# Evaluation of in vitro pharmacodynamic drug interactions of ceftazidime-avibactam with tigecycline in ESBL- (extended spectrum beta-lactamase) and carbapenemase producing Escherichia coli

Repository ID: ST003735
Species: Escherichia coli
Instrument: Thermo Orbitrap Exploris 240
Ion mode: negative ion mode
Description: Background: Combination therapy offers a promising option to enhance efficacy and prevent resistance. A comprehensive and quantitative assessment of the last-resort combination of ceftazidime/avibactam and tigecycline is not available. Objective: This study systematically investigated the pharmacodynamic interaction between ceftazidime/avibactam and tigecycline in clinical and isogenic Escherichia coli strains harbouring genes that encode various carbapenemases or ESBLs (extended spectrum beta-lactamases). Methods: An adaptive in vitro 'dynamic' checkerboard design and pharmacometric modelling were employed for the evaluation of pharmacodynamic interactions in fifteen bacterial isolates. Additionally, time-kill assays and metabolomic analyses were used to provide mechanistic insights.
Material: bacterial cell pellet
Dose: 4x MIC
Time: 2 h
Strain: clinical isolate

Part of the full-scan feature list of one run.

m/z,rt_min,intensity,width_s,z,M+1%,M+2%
132.8680,4.57,6.1e5,5,-,-,-
65.0146,4.57,2.8e5,7,-,-,-
259.0760,4.61,1.5e5,13,-,-,-
170.0946,4.61,8.2e4,4,-,-,-
106.0412,4.62,3.9e5,3,1,4,-
180.9238,4.63,1.8e5,53,-,-,-
156.9911,4.64,3.8e5,6,-,-,-
219.1078,4.65,1.5e5,31,-,-,-
61.0182,4.67,2.1e6,7,-,-,-
132.8680,4.68,6.6e5,7,-,-,-
65.0146,4.68,2.4e5,4,-,-,-
137.1047,4.69,2.1e6,30,-,-,-
170.8335,4.69,4.2e5,11,-,-,-
156.9911,4.71,3.6e5,4,-,-,-
168.8365,4.72,2.9e5,15,-,-,-
146.9662,4.73,1.3e6,14,-,-,-
172.8303,4.73,2.1e5,14,1,13,48
197.8524,4.73,1.5e5,12,-,-,-
195.8554,4.73,1.4e5,12,-,-,-
221.8007,4.73,9.7e4,23,-,-,-
61.0182,4.74,2.0e6,4,-,-,-
156.9910,4.76,3.8e5,10,-,-,-
223.7986,4.76,1.1e5,18,-,-,-
115.0402,4.78,1.7e5,14,-,-,-
141.0171,4.79,1.5e6,16,-,-,-
61.0181,4.80,2.2e6,9,-,-,-
73.0296,4.80,8.8e5,5,1,4,-
136.8634,4.80,2.0e5,16,-,-,-
146.9661,4.81,1.7e6,4,-,-,-
171.0953,4.82,2.9e5,7,-,-,-
65.0146,4.83,2.3e5,73,-,-,-
235.0199,4.86,8.2e4,9,-,-,-
343.1236,4.87,2.0e5,8,1,12,-
170.0870,4.87,1.9e5,6,-,-,-
61.0183,4.89,2.2e6,4,-,-,-
359.0977,4.89,1.3e5,8,-,-,-
133.0158,4.89,8.8e4,8,-,-,-
321.1415,4.89,8.7e4,7,-,-,-
355.1881,4.90,1.1e5,39,-,-,-
103.0402,4.91,2.6e5,21,1,7,-
170.1226,4.91,1.8e5,4,-,-,-
170.0613,4.91,1.8e5,3,-,-,-
268.1780,4.91,9.0e4,9,-,-,-
61.0181,4.92,2.2e6,2,-,-,-
170.0872,4.92,3.6e5,6,-,-,-
123.9022,4.92,2.5e5,40,-,-,-
552.1784,4.92,7.3e4,6,-,-,-
132.8680,4.94,9.1e5,4,-,-,-
134.8651,4.94,4.1e5,59,-,-,-
344.0576,4.94,1.4e5,12,-,-,-
125.9005,4.94,1.3e5,22,-,-,-
181.0481,4.94,1.1e5,8,-,-,-
308.1268,4.94,8.7e4,9,-,-,-
61.0181,4.95,2.3e6,6,1,4,-
379.1474,4.95,3.4e5,10,-,-,-
423.1820,4.95,1.0e5,10,-,-,-
346.0544,4.95,7.9e4,12,-,-,-
241.1196,4.95,7.3e4,9,-,-,-
169.0887,4.96,1.7e6,11,-,-,-
171.0953,4.96,1.6e6,9,1,1,-
363.1735,4.96,5.3e5,11,1,7,-
268.0690,4.96,2.9e5,14,-,-,-
376.1535,4.96,2.3e5,11,-,-,-
106.0412,4.96,2.2e5,3,-,-,-
235.9537,4.96,8.4e4,13,-,-,-
73.0296,4.97,8.1e5,9,-,-,-
136.8634,4.97,2.3e5,10,-,-,-
153.0655,4.99,1.5e6,6,1,4,-
252.0951,4.99,6.5e5,16,1,7,-
255.0696,4.99,4.4e5,17,-,-,-
357.1533,4.99,1.0e5,11,-,-,-
445.1764,4.99,9.6e4,11,-,-,-
461.1503,4.99,8.7e4,9,-,-,-
346.0273,4.99,8.4e4,10,-,-,-
357.1755,4.99,8.0e4,14,-,-,-
572.2280,4.99,7.7e4,6,-,-,-
321.1013,4.99,7.5e4,9,-,-,-
227.1039,5.00,5.3e5,9,1,16,-
274.0934,5.00,2.4e5,13,1,13,-
337.0893,5.00,2.0e5,14,1,17,-
312.1037,5.00,1.6e5,15,-,-,-
228.0506,5.00,1.2e5,17,-,-,-
328.0813,5.00,1.1e5,13,1,16,-
271.0435,5.00,9.2e4,17,-,-,-
170.0882,5.01,3.1e5,4,-,-,-
305.9558,5.01,2.5e5,9,-,-,-
290.0995,5.01,1.8e5,8,-,-,-
303.9588,5.01,1.6e5,12,-,-,-
174.8293,5.01,9.9e4,6,-,-,-
307.9534,5.01,9.8e4,12,-,-,-
267.2331,5.02,2.4e5,337,-,-,-
61.0181,5.03,2.2e6,12,-,-,-
132.8680,5.03,6.6e5,11,-,-,-
170.1239,5.03,7.8e4,5,-,-,-
281.2487,5.05,9.4e5,338,-,-,-
170.0625,5.05,1.2e5,4,-,-,-
141.0171,5.07,1.6e6,11,-,-,-
330.1859,5.07,1.3e5,15,-,-,-
61.0182,5.09,2.1e6,3,-,-,-
141.0171,5.11,1.7e6,15,-,-,-
346.1599,5.11,7.2e4,12,-,-,-
137.1008,5.12,8.4e4,2,-,-,-
73.0296,5.13,7.6e5,7,-,-,-
136.1013,5.13,4.4e5,6,-,-,-
170.8333,5.14,9.6e5,4,-,-,-
243.0623,5.15,2.9e5,9,-,-,-
223.7985,5.16,1.8e5,24,-,-,-
106.0412,5.17,1.2e5,3,-,-,-
61.0182,5.19,2.0e6,7,-,-,-
136.1013,5.19,8.4e5,4,-,-,-
132.8680,5.19,5.7e5,6,-,-,-
137.1267,5.19,1.0e5,9,-,-,-
225.7960,5.19,9.2e4,22,-,-,-
170.8334,5.20,9.3e5,4,-,-,-
295.0938,5.20,1.3e5,15,-,-,-
179.0383,5.20,1.1e5,46,-,-,-
61.0181,5.21,2.1e6,5,-,-,-
212.0906,5.21,2.1e5,13,-,-,-
138.9877,5.21,7.9e4,21,-,-,-
297.1984,5.22,3.0e5,10,-,-,-
235.0817,5.22,2.8e5,14,-,-,-
343.1661,5.22,2.1e5,11,-,-,-
313.1724,5.22,1.3e5,11,-,-,-
176.8263,5.22,8.2e4,12,-,-,-
228.0645,5.22,7.2e4,14,-,-,-
170.8334,5.23,1.2e6,5,-,-,-
219.1077,5.23,8.3e5,14,1,3,-
221.8007,5.23,1.7e5,22,-,-,-
290.1813,5.23,1.6e5,8,-,-,-
357.2073,5.23,1.2e5,10,1,17,-
195.0633,5.23,9.5e4,8,-,-,-
306.1553,5.23,7.8e4,9,-,-,-
231.1352,5.23,7.6e4,9,-,-,-
233.0925,5.23,7.3e4,11,-,-,-
136.1013,5.25,9.3e5,8,-,-,-
73.0296,5.25,7.3e5,8,-,-,-
279.1163,5.25,2.4e5,14,-,-,-
222.0823,5.25,2.2e5,14,-,-,-
136.8634,5.25,1.6e5,48,-,-,-
272.0992,5.25,7.5e4,11,-,-,-
164.0580,5.27,9.4e4,10,-,-,-
132.8680,5.29,5.6e5,9,-,-,-
61.0181,5.32,2.1e6,7,-,-,-
156.9910,5.32,4.0e5,26,-,-,-
170.8334,5.33,1.2e6,3,-,-,-
168.8364,5.33,8.3e5,17,-,-,-
61.0182,5.35,2.0e6,3,-,-,-
179.0383,5.35,1.1e5,7,-,-,-
146.9661,5.36,2.1e6,5,-,-,-
156.9910,5.36,4.6e5,6,-,-,-
197.8524,5.39,1.0e6,12,-,-,-
73.0296,5.41,6.4e5,5,-,-,-
106.0412,5.42,1.1e5,3,-,-,-
141.0171,5.43,1.8e6,7,-,-,-
176.8263,5.43,9.5e4,10,-,-,-
132.8680,5.45,4.9e5,4,-,-,-
199.8493,5.45,2.9e5,29,-,-,-
180.9238,5.45,1.2e5,18,-,-,-
61.0182,5.46,2.1e6,4,-,-,-
168.8364,5.46,1.1e6,8,-,-,-
201.8484,5.46,2.0e5,28,-,-,-
170.8334,5.47,1.6e6,16,-,-,-
195.8554,5.47,9.5e5,16,-,-,-
132.8680,5.47,5.0e5,2,-,-,-
209.9492,5.47,3.8e5,39,1,15,-
222.8744,5.47,7.5e4,23,-,-,-
197.8524,5.48,1.1e6,17,1,6,-
146.9661,5.49,2.2e6,5,-,-,-
61.0181,5.49,2.1e6,4,-,-,-
274.0934,5.49,4.5e5,9,1,12,-
337.0894,5.51,3.3e5,10,-,-,-
199.8513,5.52,1.8e5,30,-,-,-
172.8304,5.54,7.7e5,41,-,-,-
227.1403,5.54,4.4e5,19,1,10,-
174.8273,5.54,1.5e5,37,-,-,-
179.0383,5.58,1.0e5,15,-,-,-
176.8263,5.60,1.1e5,9,-,-,-
136.1013,5.64,6.6e5,6,-,-,-
61.0181,5.65,2.2e6,9,-,-,-
155.0100,5.66,7.9e5,7,1,6,-
132.8680,5.66,5.3e5,14,-,-,-
111.0201,5.66,5.1e5,9,1,5,-
239.9876,5.66,3.0e5,7,-,-,-
137.0825,5.66,1.0e5,8,-,-,-
270.9715,5.66,9.7e4,14,-,-,-
146.9661,5.67,2.3e6,5,-,-,-
61.0183,5.68,2.0e6,2,-,-,-
343.1661,5.68,1.4e5,9,-,-,-
272.9685,5.68,1.2e5,13,-,-,-
136.1013,5.69,8.5e5,6,-,-,-
219.1077,5.69,7.8e5,13,-,-,-
279.1163,5.69,2.9e5,14,1,13,15
297.1984,5.69,2.0e5,11,-,-,-
295.0938,5.69,1.7e5,13,-,-,-
136.1077,5.69,1.4e5,11,1,9,25
313.1724,5.69,1.2e5,9,-,-,-
212.0906,5.69,8.5e4,14,-,-,-
61.0181,5.70,2.1e6,2,-,-,-
197.8524,5.70,1.0e6,8,-,-,-
235.0817,5.70,3.0e5,14,-,-,-
222.0823,5.70,2.1e5,18,-,-,-
357.2074,5.70,1.2e5,8,1,22,14
392.1557,5.70,7.7e4,10,-,-,-
170.8334,5.72,1.8e6,8,1,5,12
162.9401,5.72,8.3e4,63,-,-,-
61.0181,5.74,2.0e6,4,-,-,-
195.8554,5.74,9.3e5,5,-,-,-
73.0296,5.74,4.8e5,4,-,-,-
174.8292,5.74,3.9e5,29,-,-,-
179.0383,5.74,1.0e5,24,-,-,-
168.8364,5.75,1.1e6,8,-,-,-
132.8680,5.75,5.4e5,5,-,-,-
173.8314,5.75,8.1e4,29,-,-,-
73.0296,5.78,5.6e5,16,-,-,-
106.0412,5.79,7.6e4,3,-,-,-
61.0181,5.80,2.1e6,3,-,-,-
141.0171,5.80,1.8e6,16,-,-,-
125.9005,5.81,7.6e4,53,-,-,-
132.8680,5.83,5.4e5,4,-,-,-
141.0170,5.84,1.9e6,3,-,-,-
180.9237,5.86,2.1e5,6,-,-,-
182.9217,5.87,8.1e4,19,-,-,-
156.9910,5.88,5.4e5,6,-,-,-
141.0170,5.89,1.9e6,3,-,-,-
236.1055,5.89,9.7e4,17,-,-,-
61.0181,5.90,2.0e6,5,-,-,-
176.0930,5.90,1.4e6,5,-,-,-
83.0251,5.91,2.6e5,8,-,-,-
61.0182,5.92,2.0e6,4,-,-,-
343.1660,5.93,7.8e4,11,-,-,-
134.0474,5.93,7.2e4,43,-,-,-
154.0577,5.95,1.0e6,6,-,-,-
141.0170,5.96,1.8e6,5,-,-,-
103.0402,5.96,7.2e4,15,-,-,-
61.0181,5.98,2.1e6,4,-,-,-
89.0245,5.99,7.2e5,11,-,-,-
102.0561,5.99,2.1e5,13,1,6,-
213.1246,5.99,1.3e5,14,-,-,-
176.0930,6.00,2.0e6,6,1,7,1
60.0194,6.00,8.7e4,5,-,-,-
61.0182,6.02,2.1e6,3,-,-,-
132.8680,6.02,6.4e5,16,-,-,-
134.8663,6.02,1.8e5,18,-,-,-
136.8634,6.02,1.6e5,13,-,-,-
75.0088,6.02,9.1e4,29,-,-,-
360.1192,6.03,9.9e4,9,-,-,-
133.9919,6.03,7.1e4,21,-,-,-
201.0257,6.04,2.2e6,81,1,11,13
217.0032,6.04,1.5e6,48,-,-,-
234.9760,6.04,1.9e5,77,-,-,-
217.1195,6.04,1.9e5,13,1,10,-
147.0664,6.04,1.0e5,14,-,-,-
133.0508,6.04,9.5e4,13,-,-,-
156.9910,6.05,5.9e5,11,-,-,-
187.1090,6.05,2.1e5,6,1,8,-
242.9666,6.05,1.3e5,72,-,-,-
61.0181,6.06,2.1e6,8,-,-,-
283.0286,6.06,9.2e4,26,-,-,-
73.0296,6.07,4.6e5,2,-,-,-
146.9661,6.08,1.3e6,2,-,-,-
141.0171,6.09,2.0e6,6,-,-,-
170.8335,6.09,6.2e5,2,-,-,-
61.0182,6.11,2.0e6,2,-,-,-
73.0296,6.11,4.8e5,14,-,-,-
80.9169,6.11,3.0e5,2,-,-,-
240.9698,6.11,2.4e5,73,-,-,-
65.0146,6.11,2.0e5,81,-,-,-
78.9190,6.12,3.7e5,2,-,-,-
174.8290,6.12,3.7e5,3,-,-,-
170.8334,6.13,2.1e6,5,-,-,-
168.8365,6.13,1.3e6,6,-,-,-
244.9654,6.13,9.6e4,68,-,-,-
61.0181,6.14,2.1e6,4,-,-,-
235.9738,6.14,3.5e5,95,-,-,-
169.8498,6.14,1.4e5,7,-,-,-
218.0065,6.14,9.7e4,81,-,-,-
226.7611,6.14,9.2e4,6,-,-,-
212.7860,6.15,1.2e6,6,-,-,-
260.7306,6.15,9.7e5,4,1,7,57
258.7330,6.15,8.7e5,4,-,-,-
218.7784,6.15,7.8e5,5,1,8,36
222.7650,6.15,5.5e5,6,-,-,-
241.8024,6.15,4.9e5,6,1,5,74
80.9169,6.15,4.5e5,5,-,-,-
78.9190,6.15,4.4e5,5,-,-,-
224.7630,6.15,4.0e5,6,-,-,-
239.8049,6.15,3.1e5,6,-,-,-
304.6805,6.15,1.4e5,4,-,-,-
302.6827,6.15,1.4e5,3,-,-,-
285.7522,6.15,1.1e5,4,-,-,-
167.8518,6.15,9.7e4,6,-,-,-
256.7354,6.16,3.6e5,4,-,-,-
220.7670,6.16,2.2e5,6,-,-,-
264.7264,6.16,2.0e5,4,-,-,-
245.7983,6.16,1.3e5,6,-,-,-
163.8967,6.16,1.1e5,6,-,-,-
306.6783,6.16,1.1e5,3,-,-,-
287.7497,6.16,7.9e4,4,-,-,-
178.8156,6.17,7.4e5,9,-,-,-
170.0920,6.17,6.0e5,17,-,-,-
333.8718,6.17,2.3e5,6,1,7,82
202.0292,6.17,1.4e5,81,-,-,-
165.8946,6.17,1.2e5,6,-,-,-
176.8175,6.18,5.1e5,9,-,-,-
180.8132,6.18,2.4e5,9,-,-,-
331.8743,6.18,1.3e5,6,-,-,-
337.8673,6.18,7.6e4,5,-,-,-
176.8263,6.19,1.8e5,8,-,-,-
282.0846,6.21,1.6e6,7,1,10,-
132.8680,6.23,5.1e5,4,-,-,-
345.0805,6.23,1.5e5,7,1,13,-
356.1721,6.24,1.9e5,16,-,-,-
61.0182,6.25,2.1e6,4,-,-,-
153.0544,6.25,4.5e5,6,-,-,-
331.1047,6.25,2.5e5,9,-,-,-
355.1881,6.25,7.4e4,16,-,-,-
172.8323,6.26,3.0e5,16,-,-,-
235.9538,6.26,1.0e5,12,-,-,-
255.0093,6.26,9.9e4,11,-,-,-
283.9077,6.26,9.4e4,9,-,-,-
179.0383,6.26,9.4e4,19,-,-,-
61.0181,6.27,2.1e6,2,-,-,-
148.0440,6.27,1.0e6,10,1,5,5
289.9216,6.27,9.7e5,9,1,8,44
132.8680,6.27,6.5e5,7,-,-,-
239.0353,6.27,3.9e5,14,-,-,-
252.0348,6.27,2.1e5,14,-,-,-
176.8263,6.27,2.1e5,4,-,-,-
296.0694,6.27,1.9e5,13,1,18,15
153.0607,6.27,1.7e5,11,-,-,-
347.0788,6.27,1.6e5,8,-,-,-
105.0510,6.27,9.9e4,10,-,-,-
346.0271,6.27,9.3e4,12,-,-,-
155.0571,6.27,8.3e4,9,-,-,-
278.0007,6.27,7.8e4,9,-,-,-
287.9246,6.28,7.4e5,9,-,-,-
236.0608,6.28,5.9e5,13,1,3,4
134.8650,6.28,3.4e5,38,-,-,-
136.8634,6.28,2.0e5,27,-,-,-
293.9173,6.28,1.6e5,10,-,-,-
312.0470,6.28,1.4e5,14,-,-,-
162.9401,6.29,9.9e4,25,-,-,-
281.9108,6.29,8.3e4,9,-,-,-
391.1136,6.29,7.4e4,9,1,23,-
89.0245,6.30,2.3e6,2,1,3,-
218.1035,6.31,1.1e6,6,1,10,-
281.0992,6.31,3.8e5,6,1,12,-
212.0164,6.31,1.3e5,15,-,-,-
156.9910,6.34,5.9e5,17,-,-,-
61.0181,6.36,2.1e6,3,-,-,-
61.0182,6.39,2.1e6,2,-,-,-
199.8513,6.41,2.0e5,25,-,-,-
198.8534,6.41,8.8e4,19,-,-,-
125.9005,6.41,7.2e4,51,-,-,-
141.0171,6.42,2.2e6,11,-,-,-
156.9910,6.44,5.5e5,2,-,-,-
174.8273,6.44,3.7e5,33,-,-,-
199.8493,6.44,3.3e5,24,-,-,-
179.0383,6.44,8.6e4,9,-,-,-
197.8524,6.45,1.4e6,26,-,-,-
195.8554,6.45,1.2e6,26,-,-,-
174.8291,6.45,1.1e6,30,-,-,-
170.0923,6.45,5.0e5,4,-,-,-
171.8344,6.45,2.6e5,2,-,-,-
201.8484,6.45,2.3e5,25,-,-,-
61.0181,6.47,2.1e6,9,-,-,-
89.0245,6.47,1.4e6,6,-,-,-
156.9910,6.48,5.8e5,4,-,-,-
176.8263,6.51,3.6e5,25,-,-,-
171.8344,6.51,2.6e5,4,-,-,-
175.8285,6.51,8.1e4,30,-,-,-
141.0171,6.52,2.2e6,11,-,-,-
213.1246,6.52,7.8e4,14,-,-,-
328.0456,6.53,7.4e4,5,-,-,-
156.9911,6.57,5.5e5,4,-,-,-
132.8680,6.57,4.3e5,8,-,-,-
173.8314,6.57,2.2e5,4,-,-,-
127.0014,6.57,1.9e5,92,-,-,-
160.0617,6.57,8.2e4,5,-,-,-
146.9661,6.59,2.0e6,6,-,-,-
61.0181,6.60,2.1e6,4,-,-,-
171.8344,6.60,2.3e5,5,-,-,-
179.0382,6.61,7.6e4,4,-,-,-
121.0886,6.62,3.1e5,18,-,-,-
156.9910,6.63,5.4e5,13,-,-,-
173.8314,6.63,2.1e5,8,-,-,-
89.0245,6.64,9.4e5,8,-,-,-
73.0296,6.65,6.0e5,18,-,-,-
121.0886,6.66,4.8e5,2,-,-,-
141.0171,6.67,1.9e6,8,-,-,-
61.0181,6.69,2.0e6,2,-,-,-
136.8633,6.69,1.0e5,2,-,-,-
73.0295,6.71,5.9e5,3,-,-,-
121.0886,6.74,1.8e6,4,-,-,-
136.8633,6.74,1.3e5,4,-,-,-
228.1718,6.75,1.1e5,6,1,12,-
61.0182,6.76,1.9e6,3,-,-,-
288.1930,6.76,8.7e5,6,1,14,-
264.1485,6.76,5.4e5,7,1,11,32
291.1675,6.77,3.6e5,7,1,12,-
